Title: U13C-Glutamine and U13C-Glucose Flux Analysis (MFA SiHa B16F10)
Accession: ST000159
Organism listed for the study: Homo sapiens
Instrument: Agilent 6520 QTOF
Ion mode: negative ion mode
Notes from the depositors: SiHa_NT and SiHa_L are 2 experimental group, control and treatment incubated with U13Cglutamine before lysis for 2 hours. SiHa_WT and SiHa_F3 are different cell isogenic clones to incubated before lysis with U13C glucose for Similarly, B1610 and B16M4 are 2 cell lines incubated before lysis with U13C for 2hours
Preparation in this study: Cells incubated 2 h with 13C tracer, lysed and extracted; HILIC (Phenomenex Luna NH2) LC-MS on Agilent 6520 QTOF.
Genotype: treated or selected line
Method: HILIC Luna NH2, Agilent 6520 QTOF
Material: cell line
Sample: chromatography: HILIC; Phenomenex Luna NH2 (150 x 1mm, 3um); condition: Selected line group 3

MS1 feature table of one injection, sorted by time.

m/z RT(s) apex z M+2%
551.816 1419 1.2e3 - -
595.790 1421 1.5e3 - -
175.956 1421 1.1e3 - -
434.972 1423 1.0e3 - -
350.860 1426 2.3e3 - -
348.858 1426 1.5e3 - -
595.800 1426 1.3e3 - -
516.809 1426 1.3e3 - -
613.787 1427 1.1e3 - -
356.847 1427 1.0e3 - -
413.860 1428 3.6e3 - -
312.984 1428 1.5e3 - -
254.958 1429 1.4e3 - -
208.071 1429 1.4e3 - -
176.980 1431 1.4e3 - -
177.037 1431 1.3e3 - -
193.052 1431 1.1e3 - -
880.023 1432 1.1e3 - -
146.029 1432 1.1e3 - -
658.790 1434 1.3e3 - -
295.889 1434 1.2e3 - -
538.803 1434 1.1e3 - -
254.955 1435 1.5e3 - -
314.886 1435 1.2e3 - -
434.971 1435 1.1e3 - -
157.122 1435 1.1e3 - -
186.974 1436 2.5e3 - -
176.926 1436 2.5e3 - -
285.045 1436 1.4e3 - -
317.892 1436 1.3e3 - -
492.798 1436 1.1e3 - -
436.970 1437 1.9e3 - -
195.030 1437 1.6e3 - -
595.792 1437 1.5e3 - -
597.808 1437 1.0e3 - -
442.869 1438 1.9e3 - -
134.971 1438 1.7e3 - -
276.882 1439 1.6e3 - -
408.824 1439 1.1e3 - -
332.878 1440 1.2e3 - -
